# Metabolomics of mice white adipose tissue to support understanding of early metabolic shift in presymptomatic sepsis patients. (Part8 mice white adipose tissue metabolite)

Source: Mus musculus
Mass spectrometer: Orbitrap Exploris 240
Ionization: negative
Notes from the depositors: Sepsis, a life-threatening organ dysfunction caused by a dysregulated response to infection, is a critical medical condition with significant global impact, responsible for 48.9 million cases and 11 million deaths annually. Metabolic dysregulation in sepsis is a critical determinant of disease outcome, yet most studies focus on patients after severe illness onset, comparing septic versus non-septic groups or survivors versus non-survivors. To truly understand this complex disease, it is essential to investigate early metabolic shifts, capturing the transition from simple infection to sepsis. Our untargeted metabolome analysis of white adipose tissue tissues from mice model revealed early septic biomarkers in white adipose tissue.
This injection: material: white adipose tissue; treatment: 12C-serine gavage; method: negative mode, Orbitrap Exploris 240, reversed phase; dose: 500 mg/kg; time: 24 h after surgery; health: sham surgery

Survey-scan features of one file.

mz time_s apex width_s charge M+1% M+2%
434.140 331 9.4e5 4 - - -
607.269 331 6.4e5 3 - - -
273.055 331 6.3e5 4 - - -
475.983 331 5.7e5 4 1 32 -
202.079 331 5.6e5 5 1 16 -
513.163 331 4.3e5 3 1 18 -
263.026 331 2.6e5 4 - - -
492.179 331 2.2e5 3 - - -
188.941 331 2.2e5 3 - - -
321.001 331 2.1e5 4 - - -
634.288 331 2.1e5 3 - - -
617.298 331 3.8e6 3 1 31 7
172.122 331 3.5e6 3 1 9 -
744.421 331 2.0e6 2 - - -
187.942 331 2.0e6 4 - - -
68.996 331 1.6e6 5 - - -
308.024 331 1.5e6 4 1 11 33
571.292 331 1.3e6 3 1 40 -
461.220 331 1.1e6 3 1 21 -
435.147 331 9.2e5 3 - - -
297.995 331 8.8e5 4 1 10 55
616.291 331 6.3e5 3 - - -
359.055 331 5.1e5 3 - - -
685.285 331 4.7e5 3 1 39 -
588.344 331 4.2e5 3 - - -
437.144 331 3.6e5 3 - - -
326.060 331 3.0e5 4 1 20 -
232.931 331 2.7e5 4 - - -
447.177 331 2.6e5 3 1 29 -
570.285 331 2.4e5 3 - - -
609.267 331 2.2e5 3 - - -
603.107 331 2.1e5 3 1 56 -
154.089 331 2.1e5 3 - - -
171.116 331 1.9e5 3 - - -
331.030 331 1.6e5 3 - - -
68.589 331 1.6e5 3 - - -
229.937 331 1.5e5 3 - - -
443.162 332 9.6e5 3 - - -
489.167 332 6.3e5 3 - - -
512.156 332 4.3e5 4 - - -
376.011 332 2.1e5 5 - - -
386.040 332 1.8e5 5 1 19 -
307.016 332 5.9e5 5 - - -
363.050 332 3.0e5 5 - - -
385.032 332 2.2e5 3 - - -
296.987 332 2.1e5 5 - - -
316.038 332 2.1e5 3 - - -
309.013 332 2.0e5 5 - - -
463.983 332 1.6e5 5 - - -
160.842 333 6.1e5 6 - - -
162.839 333 5.8e5 6 - - -
102.949 333 3.6e5 13 - - -
128.878 333 2.7e5 5 - - -
164.836 333 2.0e5 15 - - -
229.874 335 3.1e5 79 - - -
125.873 337 1.6e6 15 - - -
207.931 337 3.0e5 39 - - -
197.902 337 2.7e5 36 - - -
161.850 337 2.7e5 77 - - -
68.996 338 5.8e5 5 - - -
68.996 341 6.1e5 6 - - -
221.842 341 2.0e5 78 - - -
219.845 342 2.9e5 67 - - -
217.866 343 1.1e6 78 - - -
209.834 343 2.0e5 78 - - -
218.103 347 6.6e5 4 1 11 -
306.992 347 3.4e5 3 - - -
271.015 347 1.6e5 4 - - -
225.897 352 1.9e6 68 - - -
135.902 352 1.7e6 68 1 2 -
68.996 352 6.5e5 7 - - -
219.863 352 1.9e5 79 - - -
102.949 354 3.6e5 14 - - -
227.894 357 6.0e5 67 1 3 -
137.899 357 5.5e5 68 - - -
239.903 358 1.9e5 68 - - -
102.949 366 3.4e5 14 - - -
68.996 370 7.9e5 8 - - -
170.833 372 1.7e5 82 - - -
68.996 374 8.0e5 6 - - -
215.869 376 1.7e6 79 - - -
125.873 376 1.6e6 33 1 3 68
207.837 376 6.3e5 78 - - -
100.934 376 6.1e5 3 - - -
205.840 376 5.9e5 78 - - -
129.936 376 3.9e5 3 - - -
163.847 376 2.4e5 78 - - -
129.867 376 1.7e5 67 - - -
123.902 376 1.6e5 103 - - -
119.908 376 1.6e5 3 - - -
301.914 378 7.8e5 4 - - -
311.943 378 6.1e5 4 1 15 7
291.885 378 3.7e5 3 - - -
293.883 378 2.8e5 6 - - -
282.989 378 1.8e5 3 - - -
303.911 378 2.8e5 5 - - -
102.949 379 3.1e5 8 - - -
126.881 382 3.3e5 15 - - -
187.861 382 2.2e5 49 - - -
189.858 382 1.6e5 95 - - -
238.875 385 1.9e5 100 - - -
125.873 387 1.5e6 10 - - -
148.879 387 1.8e5 96 - - -
170.871 389 3.9e5 104 - - -
102.949 389 2.9e5 9 - - -
68.996 390 8.9e5 23 - - -
230.997 392 7.8e5 3 - - -
68.996 400 1.0e6 7 - - -
155.874 400 3.6e5 102 - - -
157.872 401 2.5e5 102 - - -
126.881 402 3.2e5 9 - - -
183.848 404 3.4e5 57 - - -
172.868 404 2.7e5 104 - - -
185.845 404 2.2e5 58 - - -
121.029 404 2.1e5 3 - - -
331.907 404 1.9e5 5 1 16 36
100.934 407 2.5e5 5 - - -
186.114 410 4.1e5 3 - - -
100.934 411 4.6e5 10 - - -
301.914 412 4.6e5 3 - - -
347.919 412 3.8e5 3 - - -
357.948 412 2.6e5 3 1 17 -
337.891 412 2.6e5 3 - - -
291.885 412 2.5e5 3 - - -
328.995 412 2.5e5 3 - - -
311.943 412 2.3e5 3 - - -
293.883 412 2.0e5 3 - - -
339.887 412 1.8e5 3 - - -
303.911 412 1.7e5 4 - - -
329.953 412 1.5e5 3 1 18 -
180.900 414 5.3e5 195 - - -
248.887 416 1.5e5 150 - - -
68.996 420 1.1e6 15 - - -
102.949 420 3.3e5 37 - - -
173.082 421 3.6e5 3 - - -
100.934 421 6.7e5 11 - - -
244.985 421 2.5e5 4 - - -
68.996 429 1.2e6 12 - - -
136.910 429 3.5e5 196 - - -
100.934 431 6.2e5 7 - - -
239.092 431 1.8e5 3 1 16 -
128.878 433 1.5e5 19 - - -
298.943 434 1.2e7 3 1 4 4
138.020 434 1.4e6 3 1 6 -
211.098 435 2.0e5 4 1 14 -
183.005 435 1.7e5 3 - - -
309.963 436 1.7e6 3 1 12 7
68.996 436 1.2e6 4 - - -
299.935 436 1.1e6 3 - - -
301.932 436 4.3e5 3 1 16 -
384.001 436 1.9e5 3 - - -
322.941 436 1.6e5 3 - - -
281.010 436 1.5e5 3 - - -
187.098 437 3.7e6 3 1 9 -
482.056 437 2.3e5 2 - - -
223.028 437 1.3e6 3 - - -
339.956 437 8.2e5 3 1 19 11
241.039 437 4.4e5 3 - - -
329.927 437 3.7e5 3 1 21 39
224.027 437 1.8e5 3 - - -
171.103 439 7.4e5 3 1 10 -
348.051 439 1.7e5 3 - - -
338.023 439 1.5e5 3 - - -
100.934 441 1.1e6 5 - - -
405.925 442 2.7e5 3 - - -
412.207 443 1.5e6 3 1 20 -
361.209 443 9.0e5 3 1 17 -
344.219 443 5.4e5 3 1 18 -
334.190 443 3.5e5 3 1 18 32
298.214 443 3.5e5 3 1 15 -
236.096 443 2.3e5 3 - - -
253.192 443 2.2e5 3 - - -
385.961 444 9.5e5 3 1 22 10
223.028 444 8.3e5 3 - - -
375.933 444 3.6e5 3 1 20 42
241.039 444 2.3e5 3 - - -
68.996 445 1.4e6 11 - - -
309.101 446 2.8e5 3 - - -
299.027 447 1.5e6 3 - - -
415.954 447 7.3e5 3 1 27 14
431.030 447 5.1e5 3 1 24 14
405.925 447 3.0e5 3 1 22 42
300.026 448 2.9e5 3 - - -
301.023 448 1.9e5 3 - - -
201.113 450 3.8e5 3 - - -
385.962 451 2.1e5 3 - - -
241.039 451 1.5e5 3 - - -
435.958 452 1.7e5 3 - - -
102.949 453 3.3e5 13 - - -
228.160 453 2.3e5 3 - - -
250.976 455 3.4e5 3 - - -
134.987 455 1.6e5 3 - - -
309.101 458 2.3e5 3 1 12 -
68.996 458 1.4e6 13 - - -
299.198 460 2.0e5 3 - - -
431.229 460 1.5e5 3 - - -
215.129 461 2.2e5 5 - - -
68.996 462 1.4e6 3 - - -
242.176 463 1.6e6 3 1 14 -
387.099 463 2.8e5 3 - - -
413.975 464 2.5e6 3 1 26 13
297.047 464 7.7e5 3 - - -
403.946 464 6.7e5 3 1 27 45
489.973 464 2.0e5 7 - - -
426.953 464 1.8e5 4 - - -
411.979 464 1.5e5 3 - - -
68.996 465 1.5e6 5 - - -
459.980 467 3.6e5 3 - - -
68.996 468 1.3e6 16 - - -
383.982 470 1.6e7 3 1 23 10
373.953 470 7.2e6 3 1 22 41
396.960 470 1.7e6 3 1 24 16
532.039 470 1.3e6 3 1 42 -
381.987 470 1.0e6 3 1 15 -
451.970 470 6.8e5 3 1 26 13
363.925 470 5.0e5 3 - - -
394.889 470 4.9e5 96 - - -
371.958 470 4.7e5 3 - - -
355.029 470 3.8e5 3 1 25 -
370.003 470 3.7e5 3 - - -
365.921 470 3.6e5 3 1 24 24
427.989 470 3.1e5 3 1 24 -
400.972 470 2.8e5 3 - - -
386.931 470 2.8e5 3 - - -
484.915 470 2.7e5 3 - - -
447.980 470 2.5e5 3 1 28 33
377.946 470 2.5e5 3 - - -
239.060 470 2.1e5 3 - - -
338.984 470 1.9e5 3 - - -
321.982 470 1.8e5 3 - - -
328.955 470 1.7e5 3 - - -
142.914 471 1.7e5 14 - - -
100.934 472 1.5e6 26 - - -
129.936 472 7.8e5 78 - - -
173.926 472 3.5e5 78 - - -
488.238 474 2.9e5 3 - - -
443.949 476 5.3e5 3 1 28 -
540.822 476 2.5e5 85 - - -
433.920 476 2.1e5 3 - - -
476.776 476 2.1e5 123 - - -
293.176 478 5.9e5 3 1 20 -
428.070 478 2.3e5 3 - - -
438.099 478 1.9e5 3 1 16 -
207.139 480 1.1e6 3 1 15 -
239.129 481 2.3e5 3 - - -
100.934 481 1.5e6 25 - - -
331.249 481 2.8e5 3 - - -
473.996 481 2.4e5 7 1 38 -
289.934 481 2.0e5 57 - - -
336.859 483 9.5e5 116 - - -
429.988 483 9.4e5 3 1 23 12
419.959 483 7.3e5 3 1 21 41
401.993 483 2.9e5 3 - - -
307.856 483 2.8e5 89 - - -
373.953 483 2.6e5 3 - - -
416.008 483 2.1e5 3 - - -
243.160 483 1.6e5 3 - - -
409.930 483 1.6e5 3 - - -
472.834 483 5.6e5 91 - - -
349.836 485 2.1e5 71 - - -
326.903 485 4.2e5 99 - - -
390.044 486 4.6e5 3 1 18 -
334.010 486 2.1e5 3 - - -
362.049 486 1.7e5 3 - - -
380.015 487 4.1e5 3 - - -
299.150 487 3.0e5 3 - - -
346.054 487 2.7e5 5 - - -
336.025 487 2.3e5 3 - - -
344.038 487 2.0e5 3 - - -
68.996 487 1.2e6 6 - - -
443.949 488 2.5e5 3 - - -
411.306 488 1.9e5 3 - - -
68.996 494 1.1e6 6 - - -
194.082 494 3.0e5 3 - - -
335.862 494 1.6e5 78 - - -
618.764 495 2.4e5 85 - - -
458.001 497 7.2e6 3 1 29 16
447.972 497 2.6e6 3 1 30 48
470.979 497 6.1e5 3 1 37 19
456.006 497 4.5e5 3 1 34 -
258.916 497 4.3e5 103 1 6 -
525.989 497 3.1e5 3 1 32 -
445.977 497 2.0e5 3 - - -
451.967 497 1.9e5 3 - - -
502.009 497 1.7e5 3 - - -
437.944 497 1.7e5 3 - - -
429.048 497 1.6e5 3 - - -
444.022 497 1.6e5 3 - - -
338.859 498 2.9e5 95 - - -
320.886 499 3.0e5 74 - - -
474.835 499 1.5e5 87 - - -
326.830 500 3.4e5 180 - - -
534.805 500 1.5e5 65 - - -
167.928 501 7.0e5 57 - - -
213.915 501 4.3e5 57 - - -
243.890 501 1.9e5 68 - - -
253.919 501 1.7e5 76 - - -
133.907 503 1.6e5 48 - - -
343.260 504 2.8e5 3 - - -
158.908 505 2.1e5 57 - - -
235.926 506 2.3e6 78 1 5 -
224.896 506 5.0e5 57 - - -
328.213 506 2.0e5 3 - - -
388.874 506 1.5e5 60 - - -
192.993 507 4.1e5 56 - - -
239.067 508 3.5e5 3 - - -
145.931 510 2.3e6 77 - - -
265.148 511 3.6e6 3 1 13 4
135.902 511 2.4e6 47 1 1 33
100.934 511 1.6e6 16 - - -
215.868 511 1.5e6 57 - - -
211.918 511 1.3e6 57 - - -
234.924 511 5.1e5 57 - - -
517.968 511 4.2e5 4 1 29 21
205.840 511 3.1e5 58 - - -
207.837 511 3.0e5 57 - - -
85.947 511 2.8e5 64 - - -
123.902 511 2.4e5 57 - - -
157.899 511 2.3e5 57 - - -
279.905 511 2.3e5 56 - - -
219.863 511 1.9e5 56 - - -
507.939 511 1.7e5 4 1 41 57
333.136 512 1.9e5 3 - - -
350.126 512 1.6e5 3 - - -
193.877 512 2.6e5 75 - - -
328.827 513 1.5e5 86 - - -
365.140 514 1.6e5 8 1 24 -
297.153 514 2.1e6 8 1 18 5
180.973 514 4.4e5 127 - - -
225.897 515 2.1e6 57 - - -
221.947 515 1.5e6 76 - - -
148.879 515 3.7e5 56 - - -
248.904 515 2.9e5 57 - - -
129.867 515 1.5e5 56 - - -
125.873 516 1.5e6 57 - - -
127.870 516 9.1e5 57 - - -
238.875 516 3.2e5 56 - - -
169.925 516 2.7e5 57 - - -
203.886 516 2.7e5 57 - - -
242.944 516 1.8e5 74 - - -
203.906 518 3.0e5 76 - - -
177.957 520 7.9e5 74 - - -
135.902 521 2.3e6 10 - - -
217.866 521 9.5e5 57 - - -
227.894 521 7.8e5 57 - - -
144.923 521 5.6e5 77 - - -
201.889 521 4.5e5 57 - - -
101.941 521 2.6e5 74 - - -
119.908 521 2.0e5 23 - - -
226.892 521 1.8e5 57 - - -
313.239 522 2.1e5 4 1 18 -
206.973 524 1.1e6 58 - - -
456.862 524 1.6e5 69 - - -
68.996 525 1.5e6 18 - - -
102.949 527 4.3e5 116 - - -
693.211 527 2.9e5 5 1 38 32
538.166 527 2.6e5 6 - - -
403.953 527 2.1e5 7 1 26 -
624.215 527 1.9e5 6 - - -
559.176 527 1.7e5 6 - - -
113.989 527 1.7e5 7 - - -
625.224 528 6.3e5 5 1 34 29
91.514 528 4.4e5 3 - - -
523.289 528 3.1e5 3 1 37 -
501.202 528 2.5e5 5 1 33 -
265.148 528 2.2e5 5 - - -
620.223 528 1.8e5 5 - - -
609.251 528 1.8e5 5 - - -
411.305 529 5.6e7 4 1 27 4
457.311 529 4.7e7 4 1 29 5
823.618 529 1.5e7 3 1 55 16
447.282 529 4.9e6 3 1 28 34
474.301 529 4.7e6 3 1 31 5
525.299 529 4.7e6 4 1 28 5
845.600 529 3.3e6 3 1 54 16
479.293 529 2.9e6 5 1 29 6
68.996 529 2.5e6 6 - - -
202.079 529 1.8e6 4 1 11 -
511.230 529 1.7e6 4 1 28 7
723.482 529 1.6e6 3 1 46 13
876.530 529 1.1e6 4 1 72 24
470.288 529 1.1e6 3 1 31 -
859.595 529 1.1e6 3 1 46 44
923.544 529 8.4e5 3 1 60 42
552.234 529 8.1e5 4 1 37 20
912.507 529 6.8e5 4 1 73 56
547.281 529 6.5e5 5 1 34 -
540.234 529 6.3e5 4 1 40 -
537.177 529 4.4e5 4 - - -
410.299 529 4.3e5 4 - - -
456.305 529 4.1e5 3 - - -
421.226 529 3.9e5 5 1 24 -
541.264 529 3.8e5 4 1 33 65
539.173 529 3.3e5 4 - - -
91.626 529 3.1e5 3 - - -
496.284 529 2.9e5 3 - - -
822.612 529 2.9e5 3 - - -
737.498 529 2.7e5 3 - - -
913.587 529 2.7e5 4 1 71 -
598.240 529 2.4e5 4 - - -
